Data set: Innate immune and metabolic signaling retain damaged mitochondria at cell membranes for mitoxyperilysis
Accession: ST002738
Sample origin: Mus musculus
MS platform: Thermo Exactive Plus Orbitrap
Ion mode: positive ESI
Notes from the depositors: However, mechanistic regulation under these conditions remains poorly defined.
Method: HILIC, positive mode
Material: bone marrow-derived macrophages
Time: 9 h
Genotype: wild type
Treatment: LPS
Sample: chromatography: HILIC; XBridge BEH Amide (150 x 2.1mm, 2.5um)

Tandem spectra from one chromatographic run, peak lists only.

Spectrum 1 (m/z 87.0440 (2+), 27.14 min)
#Peak m/z  RelativeIntensity
70.065  100
87.044  61
59.049  11
59.061  6
69.034  4

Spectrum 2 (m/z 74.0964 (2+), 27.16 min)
#Peak m/z  RelativeIntensity
74.096  100
57.034  6
56.050  3

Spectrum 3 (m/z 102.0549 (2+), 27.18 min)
#Peak m/z  RelativeIntensity
56.050  100
84.044  31
102.055  24
60.045  17
58.074  15
57.070  15
60.081  13
74.060  7
85.028  4
74.096  4
84.081  3
58.065  3
85.065  3

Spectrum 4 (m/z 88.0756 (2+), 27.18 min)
#Peak m/z  RelativeIntensity
88.076  100
70.065  33
72.998  4
60.045  3
71.049  2
56.050  1
71.069  1
53.039  1
91.622  1

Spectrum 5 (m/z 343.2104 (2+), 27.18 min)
#Peak m/z  RelativeIntensity
263.146  100
86.060  43
139.003  40
157.013  37
246.119  29
176.092  23
74.060  22
221.124  18
98.060  11
158.081  8
110.060  7
204.098  7
70.065  6
57.070  6
264.150  6
85.028  6
58.065  5
186.087  5

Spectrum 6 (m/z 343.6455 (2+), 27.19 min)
#Peak m/z  RelativeIntensity
263.146  100
157.013  40
86.060  34
139.003  29
176.092  27
246.119  19
74.060  18
264.151  12
221.124  12
98.060  11
158.081  9
110.060  7
70.065  5
291.141  5
58.065  5
57.070  4
85.028  4
177.095  4

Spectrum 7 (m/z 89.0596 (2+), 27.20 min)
#Peak m/z  RelativeIntensity
89.060  100
72.081  94
72.044  13
58.029  11
71.069  2
67.612  2
59.699  2
55.918  2

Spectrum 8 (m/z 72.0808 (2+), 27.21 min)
#Peak m/z  RelativeIntensity
72.081  100
55.055  5
57.058  1

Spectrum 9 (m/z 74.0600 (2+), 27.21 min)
#Peak m/z  RelativeIntensity
74.060  100
57.034  26
56.050  17

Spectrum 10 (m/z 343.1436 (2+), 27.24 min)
#Peak m/z  RelativeIntensity
263.146  100
157.013  46
139.003  33
86.060  33
176.092  26
246.119  20
74.060  19
221.124  13
98.060  10
158.081  8
110.060  7
57.070  5
85.028  4
58.065  4
291.141  4
70.065  4
140.071  4
264.150  4

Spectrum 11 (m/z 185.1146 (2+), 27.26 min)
#Peak m/z  RelativeIntensity
185.115  100
120.019  45
119.019  25
138.030  21
69.070  21
162.043  17
95.085  12
107.086  11
97.065  11
143.036  11
144.033  11
93.070  11
83.086  10
125.096  10
102.009  10
129.018  6
162.030  6
57.070  6

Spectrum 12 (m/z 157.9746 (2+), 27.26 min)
#Peak m/z  RelativeIntensity
116.972  100
98.975  43
152.969  39
116.986  33
134.996  15
131.995  11
134.959  11
57.935  7
93.956  7
175.985  6
170.980  4
75.945  4
72.081  2
56.965  2

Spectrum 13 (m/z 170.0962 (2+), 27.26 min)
#Peak m/z  RelativeIntensity
170.096  100
93.057  9
92.049  8
111.092  5
124.006  2
163.977  1
145.967  1
70.065  1

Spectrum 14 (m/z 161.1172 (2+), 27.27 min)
#Peak m/z  RelativeIntensity
119.019  100
137.030  30
101.008  20
179.040  8
143.035  7
87.044  7
133.065  5
120.019  3
179.057  3

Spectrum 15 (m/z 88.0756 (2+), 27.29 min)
#Peak m/z  RelativeIntensity
88.076  100
70.065  33
60.045  4
72.998  4
71.069  1
71.049  1
56.050  1

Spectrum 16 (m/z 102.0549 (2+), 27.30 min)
#Peak m/z  RelativeIntensity
56.050  100
84.044  26
102.055  22
60.045  18
57.070  16
58.074  16
60.081  14
74.060  8
74.096  4
58.065  4
85.028  3
84.081  3
85.065  2

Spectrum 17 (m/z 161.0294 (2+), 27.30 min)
#Peak m/z  RelativeIntensity
119.019  100
137.030  32
101.008  17
161.030  8
179.040  7
143.035  7
87.044  6
133.065  3
179.057  3
120.020  3

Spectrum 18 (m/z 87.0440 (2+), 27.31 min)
#Peak m/z  RelativeIntensity
70.065  100
87.044  68
59.049  11
59.061  6
69.034  5
53.039  3

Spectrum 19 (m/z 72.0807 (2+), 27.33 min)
#Peak m/z  RelativeIntensity
72.081  100
55.055  4
57.058  1

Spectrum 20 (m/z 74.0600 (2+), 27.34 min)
#Peak m/z  RelativeIntensity
74.060  100
57.034  27
56.050  15

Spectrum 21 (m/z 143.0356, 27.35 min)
#Peak m/z  RelativeIntensity
119.019  100
137.030  34
120.019  20
101.008  17
143.035  14
138.030  6
102.009  4
83.085  2

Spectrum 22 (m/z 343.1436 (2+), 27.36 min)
#Peak m/z  RelativeIntensity
263.146  100
139.003  54
157.013  53
86.060  42
246.119  29
176.092  24
74.060  21
221.124  20
98.060  12
110.060  9
57.070  8
158.081  8
70.065  7
261.030  6
85.028  6
58.065  6
204.098  6
186.087  6

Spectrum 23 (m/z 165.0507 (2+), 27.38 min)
#Peak m/z  RelativeIntensity
142.035  100
119.019  73
137.030  25
160.046  25
101.008  17
124.024  10
69.034  8
109.101  7
95.086  7
119.086  5
57.070  5
147.117  4
67.054  4
105.070  4
123.080  4
81.070  4
147.081  2

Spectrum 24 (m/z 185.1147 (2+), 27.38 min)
#Peak m/z  RelativeIntensity
120.020  100
185.115  84
119.019  46
143.035  36
162.043  34
138.030  27
107.086  20
69.070  18
83.086  15
109.101  15
93.070  15
144.033  14
81.070  14
162.030  14
180.041  13
102.009  13
137.030  12
71.049  12

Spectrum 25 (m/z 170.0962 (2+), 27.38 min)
#Peak m/z  RelativeIntensity
170.096  100
93.057  9
92.049  8
111.092  5
163.977  3
145.966  2
124.006  1
68.050  1

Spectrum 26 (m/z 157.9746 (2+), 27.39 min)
#Peak m/z  RelativeIntensity
116.972  100
98.975  39
152.969  39
116.986  30
134.996  15
134.959  11
131.995  9
57.935  7
93.956  7
175.985  5
75.945  4
170.980  3
72.081  2
56.965  2

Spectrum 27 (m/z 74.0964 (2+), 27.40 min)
#Peak m/z  RelativeIntensity
74.096  100
57.034  6
56.050  4

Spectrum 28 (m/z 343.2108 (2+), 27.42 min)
#Peak m/z  RelativeIntensity
263.146  100
139.003  59
157.013  55
86.060  42
246.119  30
176.092  22
74.060  20
221.124  19
98.060  12
261.030  10
110.060  8
57.070  8
158.081  8
186.087  6
58.065  6
204.098  6
70.065  6
264.150  5

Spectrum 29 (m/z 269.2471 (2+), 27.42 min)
#Peak m/z  RelativeIntensity
139.003  100
157.013  47
57.070  29
69.070  29
83.086  25
97.101  21
111.008  19
81.070  16
135.117  16
95.086  15
121.101  14
149.133  12
109.101  10
107.086  9
55.055  9
71.086  8
123.117  7
219.211  7

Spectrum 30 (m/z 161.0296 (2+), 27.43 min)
#Peak m/z  RelativeIntensity
119.019  100
137.030  30
101.008  18
161.030  8
143.035  7
179.040  7
87.044  4
120.019  3
133.065  2
179.057  2

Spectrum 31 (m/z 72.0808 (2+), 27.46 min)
#Peak m/z  RelativeIntensity
72.081  100
55.055  4
57.058  1
60.520  1

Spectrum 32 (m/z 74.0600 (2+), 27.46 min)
#Peak m/z  RelativeIntensity
74.060  100
57.034  28
56.050  19

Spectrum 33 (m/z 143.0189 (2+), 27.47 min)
#Peak m/z  RelativeIntensity
119.019  100
137.030  29
101.008  21
120.020  20
138.030  6
161.046  6
102.009  5

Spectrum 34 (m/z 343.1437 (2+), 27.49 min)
#Peak m/z  RelativeIntensity
263.146  100
139.003  69
157.013  58
86.060  41
246.119  30
74.060  24
176.092  21
221.124  21
261.030  17
98.060  12
57.070  8
110.060  8
158.081  8
70.065  6
85.028  6
58.065  6
204.098  5
264.150  5

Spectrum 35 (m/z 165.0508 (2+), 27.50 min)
#Peak m/z  RelativeIntensity
142.035  100
119.019  78
160.046  21
137.030  20
101.008  20
124.024  12
95.086  7
69.034  6
119.086  5
109.101  5
123.081  4
81.070  4
57.070  4
147.081  3
105.070  3
137.096  3
147.117  3

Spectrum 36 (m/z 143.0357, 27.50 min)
#Peak m/z  RelativeIntensity
119.019  100
137.030  31
120.020  24
101.008  18
143.035  17
138.030  7
102.009  5

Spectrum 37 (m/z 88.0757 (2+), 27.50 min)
#Peak m/z  RelativeIntensity
88.076  100
70.065  32
60.045  4
72.998  3
71.049  2
71.069  1
53.003  1
56.050  1

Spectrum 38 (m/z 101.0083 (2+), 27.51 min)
#Peak m/z  RelativeIntensity
57.070  100
119.019  80
55.055  29
101.008  17
59.061  15
53.003  7
59.049  6
60.045  3
56.050  3
72.081  2

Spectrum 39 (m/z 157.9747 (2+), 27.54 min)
#Peak m/z  RelativeIntensity
116.972  100
98.975  42
152.969  38
116.986  35
134.996  16
134.959  12
131.995  9
57.935  7
93.956  6
75.945  5
175.985  4
170.980  4
56.965  3

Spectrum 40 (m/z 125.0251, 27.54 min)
#Peak m/z  RelativeIntensity
120.020  100
119.019  22
102.009  20
101.008  4
97.065  4
55.055  4
69.070  4
79.054  3
81.070  3
107.086  2

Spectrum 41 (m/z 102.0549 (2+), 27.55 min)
#Peak m/z  RelativeIntensity
56.050  100
84.044  29
102.055  25
60.045  19
60.081  17
57.070  16
58.074  15
74.060  9
84.081  4
85.028  4
74.096  3
58.065  2

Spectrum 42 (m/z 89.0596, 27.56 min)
#Peak m/z  RelativeIntensity
72.081  100
89.060  91
72.045  15
58.029  11
55.055  3

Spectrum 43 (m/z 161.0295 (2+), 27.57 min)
#Peak m/z  RelativeIntensity
119.019  100
137.030  34
101.008  16
179.040  8
161.030  8
143.035  7
179.057  3
120.019  3
87.044  3
133.065  2

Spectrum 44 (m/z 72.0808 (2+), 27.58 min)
#Peak m/z  RelativeIntensity
72.081  100
55.055  4
57.058  1
60.520  1

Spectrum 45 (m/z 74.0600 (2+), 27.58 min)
#Peak m/z  RelativeIntensity
74.060  100
57.034  26
56.050  18

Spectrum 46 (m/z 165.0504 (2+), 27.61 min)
#Peak m/z  RelativeIntensity
142.035  100
119.019  71
160.046  21
137.030  20
101.008  17
124.024  14
123.080  5
69.034  5
95.086  5
109.101  4
119.085  3
81.070  3
57.070  2
107.085  2
147.117  2
147.081  2

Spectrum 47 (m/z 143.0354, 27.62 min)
#Peak m/z  RelativeIntensity
119.019  100
137.030  29
120.020  24
101.008  20
143.035  17
138.030  7
102.009  5

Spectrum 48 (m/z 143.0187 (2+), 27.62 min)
#Peak m/z  RelativeIntensity
119.019  100
137.030  32
120.020  24
101.008  19
138.030  7
161.046  7
102.009  5

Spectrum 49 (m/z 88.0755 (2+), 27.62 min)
#Peak m/z  RelativeIntensity
88.076  100
70.065  32
72.998  4
60.045  3
71.049  2
71.069  1
56.050  1

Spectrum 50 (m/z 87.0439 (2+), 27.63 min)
#Peak m/z  RelativeIntensity
70.065  100
87.044  80
59.049  14
59.061  6
69.034  5

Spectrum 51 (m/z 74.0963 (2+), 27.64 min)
#Peak m/z  RelativeIntensity
74.096  100
57.034  7
56.050  4

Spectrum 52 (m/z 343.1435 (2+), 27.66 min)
#Peak m/z  RelativeIntensity
263.146  100
139.003  76
157.013  71
86.060  39
261.030  29
246.119  25
74.060  23
176.092  20
221.124  19
98.060  12
57.070  11
158.081  9
110.060  8
70.065  6
85.028  6
204.098  6
58.065  5
186.087  5

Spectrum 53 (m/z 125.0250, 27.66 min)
#Peak m/z  RelativeIntensity
120.020  100
102.009  21
119.019  21
101.008  5
69.070  3
55.055  3
97.065  3
79.054  2
107.086  2
81.070  2

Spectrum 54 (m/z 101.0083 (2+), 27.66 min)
#Peak m/z  RelativeIntensity
57.070  100
119.019  97
55.055  31
101.008  23
59.061  16
59.049  7
53.003  6
56.050  3
60.045  3
83.049  2

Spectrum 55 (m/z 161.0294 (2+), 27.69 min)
#Peak m/z  RelativeIntensity
119.019  100
137.030  27
101.008  20
161.030  7
179.040  7
143.035  7
120.019  3
179.057  3
87.044  3

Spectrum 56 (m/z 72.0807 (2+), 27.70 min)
#Peak m/z  RelativeIntensity
72.081  100
55.055  4
57.058  1
60.520  1

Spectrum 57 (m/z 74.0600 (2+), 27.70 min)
#Peak m/z  RelativeIntensity
74.060  100
57.034  24
56.050  14

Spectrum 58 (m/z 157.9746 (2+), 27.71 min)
#Peak m/z  RelativeIntensity
116.972  100
98.975  54
116.986  41
152.969  40
134.996  19
134.959  11
131.995  10
57.935  7
93.956  7
170.980  6
175.985  5
75.945  4
56.965  3
72.081  3
126.968  2
153.007  2

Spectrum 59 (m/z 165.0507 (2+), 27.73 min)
#Peak m/z  RelativeIntensity
142.035  100
119.019  74
137.030  22
160.045  21
101.008  18
124.024  10
95.086  5
69.034  4
109.101  4
123.080  3
119.086  3
147.117  3
57.070  3
137.096  2
147.080  2

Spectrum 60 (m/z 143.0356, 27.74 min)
#Peak m/z  RelativeIntensity
119.019  100
137.030  28
120.020  23
101.008  20
143.035  16
138.030  6
102.009  5

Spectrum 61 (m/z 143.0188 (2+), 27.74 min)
#Peak m/z  RelativeIntensity
119.019  100
137.030  31
120.019  22
101.008  19
138.030  7
161.046  7
102.009  5

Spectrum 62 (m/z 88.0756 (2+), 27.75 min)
#Peak m/z  RelativeIntensity
88.076  100
70.065  31
72.998  3
60.045  3
71.049  2
71.069  2
53.039  1

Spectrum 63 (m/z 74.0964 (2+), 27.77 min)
#Peak m/z  RelativeIntensity
74.096  100
57.034  6
56.050  4
59.521  1

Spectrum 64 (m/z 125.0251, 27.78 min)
#Peak m/z  RelativeIntensity
120.020  100
119.019  22
102.009  22
101.008  4
55.055  4
107.085  2
69.070  2
97.065  2
79.054  2
81.070  2

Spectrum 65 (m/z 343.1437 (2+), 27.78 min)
#Peak m/z  RelativeIntensity
263.146  100
139.003  94
157.013  88
261.030  44
86.060  39
246.119  31
176.092  23
221.124  22
74.060  20
57.070  14
98.060  12
158.081  10
110.060  9
70.065  6
58.065  6
204.098  5
186.087  5
111.008  5

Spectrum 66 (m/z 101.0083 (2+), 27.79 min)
#Peak m/z  RelativeIntensity
57.070  100
119.019  96
55.055  28
101.008  25
59.061  15
53.003  6
59.049  6
60.045  3
56.050  3

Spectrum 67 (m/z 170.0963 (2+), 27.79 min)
#Peak m/z  RelativeIntensity
170.096  100
92.049  8
93.057  8
111.092  5
163.977  1
110.068  1
124.006  1
70.065  1

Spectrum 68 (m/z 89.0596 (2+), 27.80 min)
#Peak m/z  RelativeIntensity
89.060  100
72.081  95
72.044  21
58.029  6
69.649  3
108.213  3
78.335  3
98.462  3
85.984  3
50.735  2
60.509  2

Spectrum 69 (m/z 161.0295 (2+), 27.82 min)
#Peak m/z  RelativeIntensity
119.019  100
137.030  30
101.008  18
179.040  7
161.030  7
143.035  6
120.020  3
179.057  3
87.044  2

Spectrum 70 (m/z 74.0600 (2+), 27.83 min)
#Peak m/z  RelativeIntensity
74.060  100
57.034  28
56.050  17

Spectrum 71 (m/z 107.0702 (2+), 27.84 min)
#Peak m/z  RelativeIntensity
89.060  100
91.054  7
79.054  5
63.044  4
85.779  3
101.888  3
80.001  2
73.527  2
83.277  2
124.616  2
91.595  2
83.761  2
85.140  2
66.243  2
78.447  2

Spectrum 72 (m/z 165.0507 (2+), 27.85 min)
#Peak m/z  RelativeIntensity
142.035  100
119.019  76
160.046  21
137.030  21
101.008  15
124.024  12
123.080  4
95.085  3
119.086  3
109.101  3
147.080  3
69.034  3
147.117  2
137.096  2
57.070  2
105.070  2
81.070  2

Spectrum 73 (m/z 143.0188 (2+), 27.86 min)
#Peak m/z  RelativeIntensity
119.019  100
137.030  27
120.019  22
101.008  20
161.046  6
138.030  6
102.009  5
125.025  2

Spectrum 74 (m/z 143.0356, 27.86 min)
#Peak m/z  RelativeIntensity
119.019  100
137.030  30
120.020  20
101.008  18
143.035  15
138.030  6
102.009  4
